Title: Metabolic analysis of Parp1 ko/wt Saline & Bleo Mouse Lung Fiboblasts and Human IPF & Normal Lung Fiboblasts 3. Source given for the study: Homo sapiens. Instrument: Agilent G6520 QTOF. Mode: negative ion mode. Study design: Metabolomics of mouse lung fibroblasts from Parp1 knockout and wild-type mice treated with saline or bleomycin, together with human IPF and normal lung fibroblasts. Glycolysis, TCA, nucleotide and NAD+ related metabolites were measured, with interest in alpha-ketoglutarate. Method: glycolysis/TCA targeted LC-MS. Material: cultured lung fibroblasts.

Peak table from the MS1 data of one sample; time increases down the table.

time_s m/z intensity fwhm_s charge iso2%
385 722.513 9.5e2 25 - -
385 712.277 9.1e2 20 - -
385 623.104 7.1e2 48 - -
386 235.179 7.7e2 35 - -
386 94.925 7.3e2 40 - -
387 688.248 2.1e3 67 - -
388 176.988 1.1e3 58 - -
389 149.046 1.0e3 31 - -
389 1062.023 7.5e2 8 - -
390 377.230 1.0e3 22 - -
390 223.022 9.7e2 80 - -
390 199.168 9.7e2 9 - -
391 689.257 7.7e2 47 - -
391 357.929 7.3e2 28 - -
393 130.053 1.4e3 5 - -
393 479.214 7.4e2 10 - -
394 708.304 1.1e3 45 - -
394 129.053 8.6e2 12 - -
395 241.219 2.1e3 12 - -
395 174.992 8.2e2 15 - -
397 172.957 1.9e3 39 - -
397 269.245 8.4e2 18 - -
398 135.894 1.4e3 84 - -
399 792.566 8.8e2 23 - -
399 319.100 8.5e2 8 - -
399 149.046 7.0e2 6 - -
400 199.168 1.1e3 10 - -
401 227.201 2.0e3 83 - -
401 173.115 1.0e3 8 - -
403 174.048 7.3e2 14 - -
404 249.030 2.0e3 6 - -
404 346.142 8.7e2 32 - -
404 271.084 8.2e2 16 - -
405 346.147 1.0e3 20 - -
405 173.110 8.3e2 9 - -
405 682.588 7.4e2 45 - -
406 187.105 1.1e3 9 - -
406 807.275 7.2e2 8 - -
406 198.083 7.0e2 25 - -
407 269.247 8.1e2 41 - -
407 792.567 7.8e2 35 - -
408 128.034 1.8e3 119 - -
408 208.074 1.4e3 20 - -
408 353.224 1.2e3 9 - -
408 197.022 1.0e3 14 - -
409 249.033 2.3e3 65 - -
409 684.599 8.8e2 33 - -
409 249.143 8.6e2 22 - -
410 130.085 1.9e3 80 - -
410 994.028 7.7e2 104 - -
410 248.044 7.3e2 7 - -
411 796.240 9.8e2 43 - -
412 451.090 1.8e3 61 - -
412 722.506 8.8e2 42 - -
412 282.247 7.2e2 8 - -
414 331.189 9.1e2 14 - -
414 177.040 8.9e2 22 - -
415 377.232 1.5e3 42 - -
415 88.040 1.4e3 52 - -
415 645.302 1.2e3 30 - -
416 601.324 2.4e3 29 - -
416 172.960 1.8e3 11 - -
416 242.216 9.2e2 12 - -
416 129.053 7.1e2 16 - -
417 512.268 1.5e3 22 1 -
417 768.528 1.0e3 43 - -
418 349.202 1.5e3 28 - -
420 261.057 2.9e3 38 - -
420 485.117 9.3e2 22 - -
420 151.043 8.9e2 33 - -
421 941.002 2.3e3 52 - -
421 605.996 2.2e3 396 - -
421 897.019 1.3e3 9 - -
421 999.014 1.2e3 9 - -
421 603.958 1.2e3 39 - -
421 305.016 1.0e3 10 - -
421 305.246 9.7e2 39 - -
421 796.023 9.2e2 118 - -
421 256.097 8.9e2 22 - -
421 469.943 7.5e2 12 - -
421 235.176 7.1e2 8 - -
421 593.976 7.0e2 152 - -
422 176.044 1.9e3 170 - -
422 172.957 1.7e3 19 - -
422 644.292 1.0e3 28 - -
422 244.084 9.8e2 13 - -
422 417.222 8.4e2 32 - -
422 622.303 7.1e2 22 - -
423 165.978 2.3e3 18 - -
423 484.118 1.8e3 49 - -
424 450.092 8.8e2 50 - -
424 709.941 7.4e2 10 - -
425 482.118 2.2e3 50 - -
425 828.988 7.9e2 68 - -
425 479.218 7.9e2 32 - -
426 643.287 2.6e3 27 - -
426 375.213 9.6e2 29 - -
427 415.222 2.3e3 30 - -
427 330.192 2.2e3 23 - -
427 369.222 8.2e2 14 - -
428 374.169 1.1e3 12 - -
428 707.309 1.0e3 67 - -
428 664.416 9.6e2 24 - -
428 192.988 8.9e2 35 - -
429 243.045 2.7e3 13 - -
429 154.946 1.0e3 61 - -
429 194.091 8.7e2 9 - -
429 335.219 7.3e2 23 - -
430 497.128 9.8e2 28 - -
431 331.188 1.0e3 9 - -
432 391.206 9.3e2 32 - -
433 369.228 1.2e3 5 - -
433 133.013 1.1e3 30 - -
433 892.601 1.1e3 27 1 -
434 890.590 1.7e3 24 1 -
434 888.573 1.7e3 20 - -
434 886.557 1.3e3 27 1 -
434 251.158 7.5e2 9 - -
435 345.142 1.9e3 22 - -
435 92.025 1.3e3 29 - -
436 303.232 1.1e3 39 - -
436 663.317 1.0e3 24 1 -
437 61.989 2.3e3 17 - -
437 880.513 9.9e2 19 - -
437 757.978 7.3e2 36 - -
438 882.527 1.4e3 20 1 -
438 848.547 8.8e2 8 - -
438 889.577 8.6e2 22 - -
438 242.215 7.8e2 10 - -
438 194.094 7.6e2 28 - -
439 884.542 1.3e3 19 - -
439 173.097 1.0e3 7 - -
439 608.321 9.0e2 42 - -
439 335.219 8.0e2 8 - -
440 129.091 2.0e3 41 - -
440 595.286 1.3e3 28 1 -
440 374.168 9.6e2 13 - -
441 305.017 8.1e2 23 - -
441 187.099 8.0e2 21 - -
441 183.006 7.9e2 21 - -
441 138.024 7.6e2 32 - -
442 498.287 1.3e3 50 - -
442 856.510 8.7e2 28 - -
442 215.034 7.8e2 15 - -
443 145.086 1.8e3 20 - -
443 856.979 1.6e3 313 - -
443 860.543 1.4e3 29 - -
443 357.931 1.2e3 37 - -
443 235.176 1.1e3 16 - -
444 862.558 2.8e3 37 1 -
445 175.094 3.2e3 11 - -
445 271.206 1.4e3 36 1 -
445 858.528 9.1e2 29 1 -
445 223.022 9.1e2 11 - -
445 151.047 7.6e2 18 - -
445 854.495 7.4e2 21 1 -
446 848.541 1.1e3 7 1 -
446 293.071 1.1e3 12 - -
447 572.291 2.9e3 34 1 -
447 199.169 9.6e2 31 - -
447 157.084 7.3e2 7 - -
448 189.127 1.4e3 27 - -
448 253.217 1.3e3 8 - -
450 425.145 8.3e2 22 - -
451 848.547 9.5e2 8 - -
451 703.441 8.5e2 11 - -
451 490.293 8.1e2 33 - -
451 999.019 7.2e2 31 - -
452 233.118 2.0e3 53 - -
452 223.025 1.0e3 18 - -
452 239.066 8.7e2 16 - -
452 861.547 7.2e2 39 - -
453 159.101 1.6e3 23 - -
453 235.179 1.0e3 27 - -
453 242.172 9.4e2 6 - -
454 249.034 1.1e3 48 - -
454 149.986 7.1e2 23 - -
457 317.207 9.2e2 24 - -
457 137.029 8.0e2 8 - -
458 867.593 1.0e3 36 - -
458 299.001 9.3e2 41 - -
458 305.017 8.8e2 14 - -
458 850.557 8.0e2 29 - -
458 999.005 7.8e2 9 - -
458 994.025 7.0e2 61 - -
458 409.174 7.0e2 11 - -
460 848.534 9.9e2 20 - -
460 150.933 9.5e2 71 - -
460 183.009 9.5e2 45 - -
460 870.618 8.8e2 13 - -
461 866.588 2.1e3 45 - -
462 208.071 1.5e3 121 - -
462 116.928 1.0e3 63 - -
463 868.604 1.0e3 35 - -
464 349.201 2.4e3 29 - -
464 318.101 7.7e2 13 - -
465 824.544 1.9e3 45 - -
465 1008.002 1.1e3 124 - -
466 354.234 1.5e3 18 - -
466 174.991 8.7e2 104 - -
